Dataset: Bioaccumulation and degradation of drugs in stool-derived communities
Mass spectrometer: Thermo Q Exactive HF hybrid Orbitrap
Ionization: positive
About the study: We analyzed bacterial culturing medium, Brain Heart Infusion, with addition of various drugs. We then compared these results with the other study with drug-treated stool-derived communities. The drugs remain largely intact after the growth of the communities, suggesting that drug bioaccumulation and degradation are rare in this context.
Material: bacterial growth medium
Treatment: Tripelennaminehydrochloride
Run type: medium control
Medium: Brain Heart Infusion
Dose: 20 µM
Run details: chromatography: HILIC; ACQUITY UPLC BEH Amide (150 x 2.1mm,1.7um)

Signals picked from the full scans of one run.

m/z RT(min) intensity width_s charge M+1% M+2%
144.982 0.34 1.9e8 1 1 4 46
214.090 0.34 1.0e8 2 1 10 4
113.964 0.34 2.9e7 2 1 2 2
114.092 0.34 1.9e7 1 1 6 -
103.956 0.34 1.5e7 1 - - -
121.966 0.34 1.2e7 1 - - -
105.954 0.34 6.2e6 1 - - -
139.963 0.34 5.7e6 2 - - -
287.889 0.34 3.3e7 2 1 7 7
328.915 0.34 2.4e7 3 1 10 12
159.969 0.34 2.2e7 2 1 2 4
305.899 0.34 1.3e7 2 1 8 11
163.133 0.34 9.6e6 13 - - -
182.985 0.35 1.2e8 7 1 5 14
180.990 0.35 7.9e6 7 - - -
186.981 0.35 7.0e6 7 1 5 12
139.988 0.35 5.5e6 6 - - -
97.969 0.36 8.0e6 6 1 3 -
589.397 0.36 1.5e7 2 1 37 9
385.245 0.38 6.2e7 2 1 21 8
569.406 0.38 9.1e6 2 1 38 10
351.235 0.38 4.9e6 2 1 22 -
338.342 0.39 4.8e6 2 - - -
459.241 0.40 5.8e6 2 1 28 -
431.209 0.40 7.6e6 2 1 22 7
211.087 0.40 4.9e6 2 1 15 -
390.322 0.41 1.0e7 2 1 25 -
199.113 0.41 8.6e6 2 - - -
432.238 0.42 5.4e7 2 1 28 4
415.212 0.42 2.3e7 2 1 25 -
137.107 0.42 1.7e7 2 - - -
460.270 0.42 1.0e7 2 - - -
362.290 0.42 9.3e6 2 - - -
327.253 0.42 5.2e6 2 - - -
149.117 0.42 4.7e6 1 - - -
123.092 0.42 2.1e7 2 1 7 -
256.181 0.43 1.5e9 1 1 17 1
211.123 0.43 1.2e8 1 1 15 -
109.076 0.43 8.6e7 1 1 7 -
110.020 0.43 3.0e7 2 - - -
121.068 0.43 2.3e7 2 1 5 5
64.044 0.43 1.7e7 1 - - -
352.095 0.43 1.6e7 2 1 17 -
64.046 0.43 1.2e7 1 - - -
102.128 0.43 1.1e7 3 1 6 -
138.995 0.43 1.1e7 7 1 6 -
461.295 0.43 9.9e6 1 1 25 -
84.081 0.43 7.4e6 1 - - -
60.045 0.43 7.1e6 5 - - -
167.118 0.43 6.4e6 3 1 7 -
193.170 0.43 5.5e6 1 - - -
180.102 0.43 5.4e6 2 1 10 -
154.990 0.43 5.3e6 7 - - -
91.055 0.43 4.7e6 1 - - -
211.144 0.44 9.0e7 2 1 12 -
197.129 0.44 3.9e7 3 1 10 -
328.915 0.44 2.4e7 2 1 9 10
287.889 0.44 1.5e7 2 1 6 9
345.053 0.44 9.3e6 2 1 17 -
111.092 0.44 6.8e6 2 - - -
305.899 0.44 6.6e6 2 1 11 10
265.097 0.44 6.5e6 2 1 24 -
245.129 0.44 6.8e7 2 1 15 1
105.037 0.44 1.1e7 5 1 6 4
229.101 0.45 2.3e7 3 1 10 -
152.071 0.45 8.9e6 7 1 8 5
156.102 0.45 7.4e6 6 1 9 -
144.048 0.45 6.7e6 5 - - -
153.102 0.45 1.3e7 6 1 9 -
165.102 0.46 1.2e7 2 1 9 -
338.080 0.46 6.4e6 6 - - -
114.092 0.46 5.2e6 7 1 7 -
142.086 0.47 1.1e7 7 1 7 -
96.045 0.48 6.7e6 4 1 5 -
141.959 0.49 1.4e7 3 - - -
125.071 0.50 5.0e6 6 1 8 -
197.001 0.51 4.9e6 3 - - -
241.155 0.52 1.1e7 4 1 13 -
202.144 0.52 6.2e6 3 1 13 -
139.087 0.53 3.4e7 5 1 8 -
93.037 0.53 1.4e7 3 1 3 5
110.020 0.53 1.0e7 3 - - -
195.113 0.53 1.2e7 4 1 9 -
96.045 0.53 4.9e6 3 - - -
79.022 0.54 3.8e7 1 - - -
86.060 0.54 2.2e7 2 1 4 -
430.201 0.54 8.0e6 3 1 24 5
227.139 0.54 6.8e6 5 1 13 -
181.097 0.54 5.0e6 4 1 8 -
114.055 0.55 7.2e6 4 1 5 -
100.076 0.55 9.9e7 4 1 6 -
80.025 0.55 9.1e6 1 - - -
219.973 0.56 5.3e7 3 1 4 3
261.123 0.56 1.4e7 2 1 15 -
118.086 0.56 7.9e6 16 - - -
361.048 0.56 5.1e6 2 1 17 -
117.006 0.56 4.7e6 1 - - -
178.946 0.56 2.2e7 3 - - -
126.494 0.56 5.8e6 2 - - -
252.123 0.56 5.0e6 3 1 22 -
79.008 0.57 2.1e7 1 - - -
81.026 0.57 8.7e6 1 - - -
135.500 0.57 6.1e6 3 - - -
78.825 0.57 4.9e6 2 - - -
110.060 0.58 3.3e7 10 1 7 -
256.960 0.58 8.2e7 7 1 4 8
61.011 0.59 2.2e7 3 - - -
80.021 0.59 5.0e7 5 - - -
144.988 0.59 2.7e7 5 - - -
79.022 0.60 5.5e9 3 1 2 6
254.965 0.60 5.0e6 6 - - -
120.048 0.61 1.1e7 9 - - -
101.003 0.61 6.0e6 5 - - -
157.035 0.61 9.0e8 5 1 4 9
63.998 0.62 3.1e7 8 - - -
158.035 0.62 1.3e7 5 - - -
79.022 0.63 5.3e9 1 - - -
79.022 0.64 5.4e9 4 - - -
81.017 0.65 2.9e8 2 - - -
183.113 0.65 6.3e6 7 - - -
123.055 0.66 8.7e7 4 1 7 -
79.009 0.67 2.7e7 2 - - -
79.035 0.67 2.3e7 1 - - -
79.034 0.68 1.6e7 2 - - -
81.017 0.69 1.6e8 2 - - -
218.139 0.70 4.9e6 7 - - -
79.034 0.71 1.2e7 1 - - -
261.123 0.71 2.6e7 4 1 16 -
80.021 0.71 1.4e7 2 - - -
199.108 0.71 9.0e6 4 1 7 -
169.097 0.71 6.0e6 6 - - -
256.257 0.72 4.7e6 5 - - -
126.055 0.73 9.2e6 5 - - -
155.081 0.73 5.8e6 4 1 12 -
86.060 0.74 3.1e7 2 1 4 -
146.081 0.74 2.5e7 2 1 7 -
79.022 0.75 7.1e8 6 - - -
64.044 0.77 2.1e7 7 - - -
256.181 0.77 2.0e9 6 1 18 1
211.123 0.77 1.4e8 3 1 14 1
193.170 0.77 8.4e6 6 1 13 -
91.055 0.77 7.5e6 2 - - -
166.134 0.77 7.1e6 3 1 12 -
128.594 0.77 6.2e6 4 - - -
64.045 0.78 2.1e7 2 - - -
110.020 0.79 6.0e6 23 - - -
98.060 0.79 5.6e6 5 - - -
179.154 0.81 1.2e7 7 - - -
314.207 0.81 1.0e7 6 - - -
182.129 0.81 6.2e6 3 - - -
74.097 0.81 5.1e6 14 - - -
141.959 0.81 7.5e6 17 1 4 -
80.025 0.82 5.8e6 5 - - -
182.985 0.83 3.0e7 17 - - -
102.128 0.83 9.9e6 9 - - -
140.071 0.83 9.0e6 7 1 8 -
165.139 0.83 2.5e7 6 1 10 -
213.139 0.83 8.2e6 6 1 16 -
191.154 0.85 9.4e6 5 1 12 -
293.113 0.86 7.1e6 4 - - -
79.022 0.87 1.7e8 4 - - -
199.123 0.88 1.0e7 6 1 14 -
185.092 0.88 7.0e6 5 1 9 -
157.097 0.88 6.5e6 5 1 7 -
118.086 0.88 5.7e6 6 - - -
250.116 0.89 7.6e6 5 1 11 -
79.022 0.89 1.2e8 2 - - -
298.097 0.90 8.0e7 7 1 11 4
228.134 0.90 5.8e7 7 - - -
211.108 0.90 1.2e7 7 1 9 -
88.112 0.90 5.0e6 2 - - -
151.123 0.92 3.3e7 6 1 9 -
229.138 0.92 6.1e6 7 1 10 -
213.123 0.92 6.0e6 10 - - -
185.107 0.95 9.8e6 6 1 14 -
243.134 0.96 9.2e6 5 - - -
262.119 0.96 5.7e6 7 - - -
186.076 0.96 6.7e6 6 1 8 -
61.040 0.96 5.4e6 3 - - -
74.097 0.96 4.9e6 7 - - -
220.118 0.99 5.8e7 4 1 10 1
242.100 0.99 6.5e6 4 1 11 -
183.092 1.00 5.7e6 4 - - -
199.108 1.02 3.8e7 7 1 9 1
242.150 1.02 7.1e7 9 1 9 2
264.132 1.02 1.3e7 7 1 12 -
88.112 1.03 5.0e6 4 - - -
225.123 1.04 1.3e7 9 - - -
175.108 1.04 1.3e7 5 1 7 -
255.006 1.04 5.2e6 5 - - -
124.039 1.05 3.8e7 5 1 6 -
411.260 1.05 2.4e7 7 1 22 3
132.102 1.05 2.4e7 10 1 6 -
185.092 1.05 1.3e7 6 1 8 -
330.202 1.05 1.3e7 10 1 15 2
86.097 1.05 7.0e6 13 - - -
118.086 1.05 6.2e6 11 - - -
124.087 1.06 7.8e6 3 - - -
276.134 1.07 7.1e6 8 1 15 -
88.112 1.07 5.2e6 4 - - -
